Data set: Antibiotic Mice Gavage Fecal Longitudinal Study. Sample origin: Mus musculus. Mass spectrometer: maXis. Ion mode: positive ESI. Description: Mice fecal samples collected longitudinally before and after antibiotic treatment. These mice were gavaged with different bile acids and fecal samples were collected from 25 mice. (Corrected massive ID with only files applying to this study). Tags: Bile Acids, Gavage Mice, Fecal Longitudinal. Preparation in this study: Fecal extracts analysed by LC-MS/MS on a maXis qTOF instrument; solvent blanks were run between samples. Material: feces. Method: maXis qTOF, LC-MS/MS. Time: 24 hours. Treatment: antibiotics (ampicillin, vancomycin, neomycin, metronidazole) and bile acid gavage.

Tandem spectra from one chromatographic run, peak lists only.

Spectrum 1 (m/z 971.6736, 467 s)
m/z | intensidad
:--- | :---
199.0219 | 100
617.4015 | 57
377.2654 | 33
618.3978 | 23
200.0193 | 12
459.3781 | 11
617.3104 | 9
617.3471 | 8
378.2684 | 7
619.3863 | 7
441.3349 | 6
443.3450 | 6
627.4864 | 5
363.1551 | 5
613.4114 | 5
215.1315 | 5
614.4253 | 5
413.2453 | 4

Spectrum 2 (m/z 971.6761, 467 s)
m/z | intensidad
:--- | :---
199.0208 | 100
617.3970 | 54
377.2689 | 39
618.4058 | 30
200.0271 | 16
459.3837 | 14
378.2779 | 11
619.3916 | 11
383.3655 | 6
441.3798 | 4
499.1762 | 4
609.4897 | 4
460.3707 | 4
618.3210 | 3
617.2001 | 3
617.3260 | 3
109.1001 | 3
355.2818 | 3

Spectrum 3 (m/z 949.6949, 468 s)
m/z | intensidad
:--- | :---
383.3678 | 100
384.3706 | 32
337.2711 | 20
401.3768 | 18
245.2242 | 16
263.2395 | 14
125.1335 | 12
385.3642 | 11
141.0154 | 8
243.2128 | 7
175.1501 | 7
355.2855 | 7
377.2634 | 7
217.1907 | 7
215.1834 | 6
155.1446 | 6
163.1486 | 6
203.1923 | 6

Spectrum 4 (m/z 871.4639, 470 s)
m/z | intensidad
:--- | :---
377.2645 | 100
378.2682 | 21
379.2704 | 10
162.9078 | 5
233.1701 | 4
517.2975 | 3
306.2579 | 3
207.0569 | 3
204.0865 | 3
462.2831 | 3
422.3059 | 3
623.2940 | 3

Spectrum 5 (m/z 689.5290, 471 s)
m/z | intensidad
:--- | :---
377.2656 | 100
378.2704 | 28
335.2577 | 24
332.2302 | 7
331.2237 | 6
336.2595 | 4
379.2686 | 3
282.2782 | 3
337.2609 | 3
336.2228 | 2
333.2319 | 2
687.4257 | 2
375.2422 | 2
219.1293 | 2
219.1757 | 1
139.1031 | 1
281.1914 | 1
227.1649 | 1

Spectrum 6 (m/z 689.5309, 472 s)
m/z | intensidad
:--- | :---
377.2665 | 100
378.2665 | 25
335.2555 | 21
332.2298 | 9
331.2230 | 7
336.2549 | 5
377.2181 | 4
263.2467 | 3
363.2505 | 3
331.1943 | 3
130.0895 | 3
686.4343 | 2
117.0883 | 2
243.0566 | 2
205.1556 | 2
277.2108 | 2
178.1327 | 2
163.1126 | 2

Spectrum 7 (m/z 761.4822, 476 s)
m/z | intensidad
:--- | :---
761.4826 | 100
184.0712 | 14
133.0891 | 7
664.4053 | 6
120.0789 | 5
664.4471 | 5
618.4198 | 4
403.2722 | 4
89.0542 | 4
377.2799 | 4
471.3579 | 3
485.2663 | 3
633.3388 | 3
131.0824 | 3
450.2188 | 3
223.1297 | 3
503.2086 | 3
717.4161 | 3

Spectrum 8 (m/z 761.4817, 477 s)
m/z | intensidad
:--- | :---
761.4837 | 100
184.0767 | 11
664.4391 | 7
403.2825 | 4
665.4332 | 3
744.4722 | 3
377.2728 | 3
759.4480 | 2
619.4236 | 2
717.4814 | 2
718.4710 | 2
378.2701 | 2
188.0692 | 2
285.1468 | 2
233.1785 | 2
408.1888 | 2
135.0839 | 1
306.2765 | 1

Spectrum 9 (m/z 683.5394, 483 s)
m/z | intensidad
:--- | :---
353.2625 | 100
354.2663 | 17
351.2494 | 13
680.5226 | 7
402.2128 | 7
203.1338 | 7
539.2352 | 7
355.2816 | 7
187.1437 | 7
263.1628 | 6
353.1674 | 6
150.1029 | 6
244.1273 | 6
350.2684 | 5
184.0777 | 5
89.0618 | 5
165.1289 | 5
270.1882 | 5

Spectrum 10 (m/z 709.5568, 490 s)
m/z | intensidad
:--- | :---
353.2654 | 100
379.2802 | 81
380.2845 | 22
354.2701 | 21
377.2664 | 8
378.2696 | 2
707.4663 | 2
354.0654 | 2
381.2446 | 2
245.1773 | 2
381.2944 | 1
355.2670 | 1
238.0045 | 1
351.2306 | 1
254.7344 | 1
137.1351 | 1
229.1558 | 1
261.1892 | 1

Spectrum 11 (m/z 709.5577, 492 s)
m/z | intensidad
:--- | :---
353.2677 | 100
379.2824 | 82
354.2684 | 21
380.2838 | 17
355.2737 | 4
306.2884 | 3
353.1903 | 2
349.2068 | 2
191.1196 | 2
378.6623 | 2
350.2080 | 2
309.2455 | 2
158.0383 | 2
707.4745 | 2
381.2847 | 2
377.2672 | 2
328.2423 | 2
255.1413 | 2

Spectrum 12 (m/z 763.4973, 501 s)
m/z | intensidad
:--- | :---
763.4927 | 100
405.2957 | 22
184.0709 | 21
379.2792 | 17
666.4467 | 14
133.0871 | 12
406.3026 | 11
761.4804 | 8
185.0802 | 7
380.2809 | 6
667.4392 | 6
147.1012 | 6
285.1213 | 5
293.1808 | 5
395.3259 | 5
221.1528 | 5
89.0568 | 5
140.1097 | 4

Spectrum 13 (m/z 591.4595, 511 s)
m/z | intensidad
:--- | :---
591.4568 | 100
293.2059 | 20
321.2394 | 15
322.2363 | 9
294.2105 | 9
184.0703 | 8
410.2083 | 6
218.1922 | 5
141.0886 | 5
170.0883 | 5
257.1532 | 5
310.2972 | 5
98.0617 | 5
109.0935 | 5
219.0625 | 5
292.9428 | 5
163.1158 | 5

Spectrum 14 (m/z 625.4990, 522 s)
m/z | intensidad
:--- | :---
622.0274 | 100
623.0294 | 29
539.9878 | 11
540.0131 | 10
279.2358 | 9
475.9988 | 8
177.0566 | 7
558.0178 | 6
477.9786 | 6
393.9764 | 6
621.9389 | 6
221.1669 | 5
117.0676 | 4
272.0833 | 4
385.1638 | 4
359.0280 | 4
541.9995 | 4
180.9675 | 4

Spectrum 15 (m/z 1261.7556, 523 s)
m/z | intensidad
:--- | :---
366.1371 | 100
367.1394 | 21
204.0860 | 13
186.0761 | 12
206.0906 | 5
205.0885 | 4
126.0513 | 4
528.1933 | 3
572.5165 | 3
713.4104 | 3
311.2233 | 3
914.6589 | 3
147.1140 | 3

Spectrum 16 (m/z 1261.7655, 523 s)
m/z | intensidad
:--- | :---
366.1388 | 100
367.1391 | 12
204.0858 | 11
572.5357 | 6
186.0648 | 4
528.1943 | 4
126.0552 | 4
368.1424 | 4
573.5180 | 3
181.1180 | 2
205.1021 | 2
366.0892 | 2
325.0969 | 2

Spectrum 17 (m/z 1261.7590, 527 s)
m/z | intensidad
:--- | :---
366.1394 | 100
367.1432 | 20
204.0840 | 14
186.0757 | 6
368.1412 | 4
572.5236 | 1
222.1018 | 1
528.1553 | 1

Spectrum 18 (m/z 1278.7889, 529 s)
m/z | intensidad
:--- | :---
366.1391 | 100
367.1449 | 19
368.1401 | 13
204.0877 | 8
186.0713 | 7
572.5267 | 7
222.0981 | 5
324.2436 | 5
98.0594 | 5
126.0591 | 4
144.0683 | 4
303.1920 | 4

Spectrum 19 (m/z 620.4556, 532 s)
m/z | intensidad
:--- | :---
540.0050 | 100
477.9846 | 43
455.9870 | 34
475.9871 | 33
558.0198 | 28
393.9670 | 21
178.0604 | 14
559.0106 | 13
109.1026 | 12
222.7918 | 11
331.9572 | 11
351.9547 | 11
274.9409 | 10
165.0212 | 10
617.4590 | 10
394.9855 | 9
349.9702 | 9
541.0065 | 9

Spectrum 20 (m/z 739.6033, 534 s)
m/z | intensidad
:--- | :---
381.2981 | 100
306.2793 | 37
382.2988 | 15
89.0578 | 10
235.1551 | 9
191.1304 | 7
323.2024 | 7
193.1108 | 6
101.0319 | 6
111.1127 | 6
103.0784 | 6
237.2517 | 6
400.3495 | 6
148.9270 | 5
295.2023 | 5
361.2760 | 5
308.3035 | 5

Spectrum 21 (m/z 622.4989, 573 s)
m/z | intensidad
:--- | :---
540.0056 | 100
477.9931 | 38
455.9880 | 24
478.9843 | 18
167.0193 | 17
351.9684 | 17
457.9923 | 16
415.9747 | 16
393.9861 | 16
458.9837 | 14
243.2110 | 14
123.1167 | 13
149.0894 | 12
289.9239 | 12
558.0057 | 12
331.9451 | 12
475.9918 | 12
265.9448 | 11

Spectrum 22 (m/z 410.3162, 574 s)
m/z | intensidad
:--- | :---
151.0743 | 100
191.1060 | 21
95.0843 | 21
165.0923 | 13
121.0902 | 11
217.1154 | 11
135.0809 | 11
174.0967 | 11
189.0944 | 10
192.1108 | 10
137.1277 | 9
147.1184 | 8
203.1682 | 8
175.0708 | 8
203.1007 | 7
150.0656 | 7
204.1157 | 7
105.0711 | 6

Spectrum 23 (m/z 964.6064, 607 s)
m/z | intensidad
:--- | :---
964.5960 | 100
337.2711 | 35
338.2785 | 18
339.2844 | 14
619.5071 | 11
618.5237 | 10
683.3849 | 9
601.5147 | 9
386.8683 | 8
92.0469 | 8
141.0925 | 7
171.1547 | 7
337.2331 | 7
117.0895 | 7
278.2158 | 6
343.2229 | 6
890.7095 | 6
521.4185 | 6

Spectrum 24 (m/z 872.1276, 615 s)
m/z | intensidad
:--- | :---
175.1324 | 100
157.1259 | 45
233.1765 | 44
117.0896 | 36
291.2138 | 31
407.2993 | 26
215.1437 | 22
309.2266 | 21
217.1764 | 19
503.3237 | 18
349.2400 | 17
244.1647 | 16
101.0964 | 16
505.3356 | 16
389.2644 | 16
159.1361 | 15
273.1879 | 15
158.1288 | 15

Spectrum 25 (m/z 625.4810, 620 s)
m/z | intensidad
:--- | :---
622.0309 | 100
623.0423 | 20
621.9258 | 10
413.9809 | 10
625.4813 | 10
282.2806 | 9
539.9989 | 9
225.0331 | 9
242.9330 | 8
341.0187 | 8
138.0645 | 8
299.3058 | 7
330.2138 | 7
300.0610 | 6
111.0003 | 6
179.0779 | 6
393.3139 | 6
125.9893 | 6

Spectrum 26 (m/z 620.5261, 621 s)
m/z | intensidad
:--- | :---
539.9972 | 100
393.9743 | 44
331.9598 | 35
559.5164 | 32
134.0142 | 22
209.1361 | 21
315.2415 | 21
471.3764 | 20
401.3268 | 20
557.8975 | 18
225.1701 | 18
190.9046 | 17
343.2080 | 17
82.0704 | 17
201.1657 | 17
217.1237 | 17
167.0677 | 16
275.1697 | 16

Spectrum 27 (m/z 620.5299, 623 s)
m/z | intensidad
:--- | :---
540.0068 | 100
415.9751 | 63
135.1170 | 47
109.1046 | 42
558.0105 | 34
353.9636 | 34
477.9838 | 31
217.1180 | 28
560.5219 | 26
289.9417 | 26
331.9510 | 25
373.9544 | 25
190.9827 | 23
211.1477 | 22
560.3124 | 22
313.3243 | 22
475.9873 | 21
541.0159 | 21

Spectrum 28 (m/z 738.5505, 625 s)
m/z | intensidad
:--- | :---
175.1325 | 100
117.0910 | 74
233.1750 | 60
157.1247 | 31
115.0774 | 30
679.4639 | 26
447.2896 | 22
505.3247 | 22
621.4140 | 21
291.2191 | 17
306.2780 | 14
234.1768 | 14
389.2487 | 14
231.1539 | 14
215.1602 | 12
193.1426 | 12
251.1841 | 12
262.1958 | 12

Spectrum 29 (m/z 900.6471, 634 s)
m/z | intensidad
:--- | :---
175.1334 | 100
233.1766 | 68
117.0898 | 48
157.1206 | 45
244.1632 | 27
186.1242 | 25
563.3623 | 25
115.0747 | 21
505.3277 | 19
389.2548 | 18
291.2208 | 17
309.2230 | 17
349.2592 | 17
447.2907 | 16
270.7085 | 14
313.1934 | 14
273.1929 | 14
87.0414 | 14

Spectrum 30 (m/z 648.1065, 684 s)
m/z | intensidad
:--- | :---
447.2914 | 100
117.0912 | 88
389.2489 | 85
186.1245 | 76
233.1740 | 75
621.4160 | 52
648.1092 | 46
157.1071 | 38
505.3293 | 36
215.1459 | 34
563.3744 | 32
467.3060 | 30
409.2720 | 30
206.1423 | 25
273.1889 | 25
331.2080 | 22
564.3774 | 22
175.1303 | 21

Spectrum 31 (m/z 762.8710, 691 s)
m/z | intensidad
:--- | :---
186.1235 | 100
233.1731 | 96
117.0903 | 77
447.2952 | 76
215.1474 | 75
244.1680 | 69
157.1219 | 65
175.1315 | 63
737.4930 | 62
621.4182 | 56
563.3752 | 54
273.1861 | 53
679.4596 | 52
389.2457 | 51
525.3538 | 50
409.2690 | 43
438.2870 | 43
505.3354 | 42

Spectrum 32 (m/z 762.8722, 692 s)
m/z | intensidad
:--- | :---
175.1327 | 100
186.1220 | 83
117.0902 | 66
157.1209 | 62
447.2917 | 61
273.1817 | 54
215.1439 | 51
233.1745 | 48
438.2889 | 40
621.4130 | 39
302.2080 | 38
467.3048 | 38
505.3375 | 34
737.4999 | 30
99.0825 | 30
247.8321 | 29
563.3726 | 28
302.7094 | 28

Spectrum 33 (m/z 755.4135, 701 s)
m/z | intensidad
:--- | :---
639.4948 | 100
640.4982 | 40
641.5092 | 11
641.4704 | 8
175.1248 | 6
123.0524 | 6
430.3897 | 5
327.3793 | 5
359.2501 | 5
430.6826 | 4
186.1236 | 4
389.2458 | 4
387.1907 | 4

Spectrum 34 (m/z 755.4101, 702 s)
m/z | intensidad
:--- | :---
639.4940 | 100
640.4966 | 42
641.4966 | 14
639.3761 | 9
389.2509 | 8
685.4124 | 7
175.1363 | 7
176.1340 | 6
505.3308 | 5
621.3931 | 5
563.3797 | 5
636.9980 | 5
233.1706 | 5
157.1264 | 4
303.1843 | 4
359.2434 | 4
677.4175 | 4
138.9054 | 4

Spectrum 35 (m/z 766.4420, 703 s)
m/z | intensidad
:--- | :---
639.4957 | 100
640.4975 | 64
101.0708 | 41
641.4990 | 13
389.2361 | 11
737.5021 | 10
326.3755 | 10
679.4621 | 10
99.0700 | 9
458.2968 | 9
233.1692 | 9
331.2097 | 8
447.2913 | 8
621.4085 | 8
445.2805 | 8
303.2270 | 7
313.1964 | 7
302.7094 | 7

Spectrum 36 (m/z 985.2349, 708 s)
m/z | intensidad
:--- | :---
326.3773 | 100
327.3839 | 22
175.1333 | 17
159.1385 | 15
233.1751 | 11
117.0886 | 8
679.4552 | 6
157.1241 | 6
176.1354 | 5
101.0952 | 5
291.2151 | 5
215.1499 | 5
319.2219 | 5
115.0740 | 4
255.1587 | 4
621.4218 | 4
448.2863 | 4
853.5817 | 4

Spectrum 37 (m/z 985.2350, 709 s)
m/z | intensidad
:--- | :---
326.3762 | 100
175.1314 | 22
327.3818 | 16
233.1741 | 14
157.1177 | 14
101.0935 | 13
99.0796 | 11
447.2890 | 11
561.3689 | 9
115.0695 | 8
159.1369 | 8
244.1643 | 8
291.7175 | 5
737.5253 | 5
206.1368 | 5
251.1846 | 5
515.9997 | 5
639.4915 | 5

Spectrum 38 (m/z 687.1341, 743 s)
m/z | intensidad
:--- | :---
687.1337 | 100
186.1226 | 72
679.4500 | 49
273.1827 | 48
389.2520 | 45
447.2922 | 45
409.2621 | 45
233.1732 | 43
563.3704 | 37
117.0909 | 37
215.1446 | 37
244.1655 | 34
438.2866 | 34
505.3318 | 30
380.2472 | 29
621.4162 | 29
302.2056 | 29
467.8091 | 29

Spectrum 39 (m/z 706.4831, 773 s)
m/z | intensidad
:--- | :---
186.1250 | 100
706.4781 | 97
215.1446 | 72
244.1631 | 57
273.1881 | 55
438.2849 | 51
447.2931 | 48
175.1329 | 46
505.3412 | 42
117.0893 | 40
389.2515 | 40
467.3066 | 36
409.2693 | 36
621.4130 | 32
438.7885 | 30
247.8306 | 29
233.1709 | 29
380.7444 | 27

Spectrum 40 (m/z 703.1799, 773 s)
m/z | intensidad
:--- | :---
186.1227 | 100
233.1742 | 92
175.1334 | 88
447.2931 | 78
244.1666 | 77
563.3726 | 70
679.4585 | 68
117.0919 | 67
389.2533 | 63
505.3379 | 61
157.1226 | 60
621.4128 | 50
467.3029 | 50
157.1028 | 49
215.1409 | 49
438.2900 | 49
331.2154 | 48
291.2165 | 43

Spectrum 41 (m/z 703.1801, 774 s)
m/z | intensidad
:--- | :---
186.1244 | 100
215.1454 | 98
447.2938 | 83
389.2486 | 78
175.1321 | 69
505.3378 | 69
679.4618 | 67
621.4203 | 67
117.0901 | 66
273.1865 | 58
563.3724 | 58
380.2444 | 55
247.8322 | 53
157.1204 | 52
409.2660 | 51
157.1075 | 50
233.1761 | 49
525.3491 | 49

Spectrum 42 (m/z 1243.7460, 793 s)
m/z | intensidad
:--- | :---
366.1407 | 100
367.1384 | 20
204.0880 | 14
186.0806 | 11
187.0825 | 7
459.1287 | 6
1144.5004 | 6
144.0646 | 6
248.1678 | 6
1186.6066 | 5

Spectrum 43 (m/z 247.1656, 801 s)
m/z | intensidad
:--- | :---
124.0878 | 100
148.0877 | 35
107.0586 | 23
125.0938 | 14
83.0590 | 5
106.9371 | 4
118.0379 | 4
